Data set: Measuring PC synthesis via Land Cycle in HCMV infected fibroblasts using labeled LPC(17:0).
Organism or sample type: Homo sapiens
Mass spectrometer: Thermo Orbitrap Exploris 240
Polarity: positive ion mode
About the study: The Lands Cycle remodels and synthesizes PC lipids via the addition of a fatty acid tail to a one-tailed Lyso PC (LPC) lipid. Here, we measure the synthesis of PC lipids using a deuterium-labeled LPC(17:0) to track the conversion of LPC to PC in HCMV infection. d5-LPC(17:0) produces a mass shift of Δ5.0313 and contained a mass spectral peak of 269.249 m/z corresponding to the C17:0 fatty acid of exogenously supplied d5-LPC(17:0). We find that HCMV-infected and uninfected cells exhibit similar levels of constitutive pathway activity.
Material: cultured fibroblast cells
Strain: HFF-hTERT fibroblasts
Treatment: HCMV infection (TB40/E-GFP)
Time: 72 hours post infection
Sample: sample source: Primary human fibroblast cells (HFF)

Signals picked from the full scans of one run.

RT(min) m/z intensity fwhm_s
6.10 931.7171 1.9e5 3
6.10 1022.6611 1.0e5 3
6.10 796.5468 7.6e4 27
6.10 1103.8665 6.9e4 3
6.10 678.5062 6.8e4 12
6.10 433.2501 6.5e4 15
6.11 1044.6429 7.3e4 3
6.11 1244.7555 7.1e4 3
6.11 258.2701 6.8e4 33
6.11 818.5895 6.3e4 21
6.13 812.5421 2.7e5 6
6.13 817.4981 2.3e5 6
6.13 839.4799 1.1e5 4
6.13 799.5659 1.0e5 12
6.13 747.5166 6.9e4 4
6.14 769.4982 9.6e4 6
6.14 879.4980 9.3e4 7
6.14 597.4877 6.4e4 6
6.14 764.5429 6.3e4 7
6.14 790.5949 5.8e4 12
6.14 741.5513 5.7e4 7
6.15 719.5692 3.2e5 7
6.15 874.5425 9.7e4 6
6.17 887.6916 1.5e5 3
6.17 1010.6606 7.5e4 4
6.18 774.5636 2.5e5 44
6.18 1244.7839 2.5e5 4
6.18 934.6385 1.9e5 6
6.18 506.4203 1.3e5 10
6.18 661.5276 9.7e4 8
6.18 1275.7367 7.6e4 3
6.18 1294.7502 6.6e4 4
6.18 786.5636 6.4e4 17
6.18 691.5379 5.2e4 7
6.18 862.5579 5.1e4 8
6.18 636.3642 5.1e4 3
6.20 532.4361 7.3e4 6
6.20 462.4154 6.7e4 2
6.20 1384.8315 6.5e4 3
6.20 658.4804 5.7e4 12
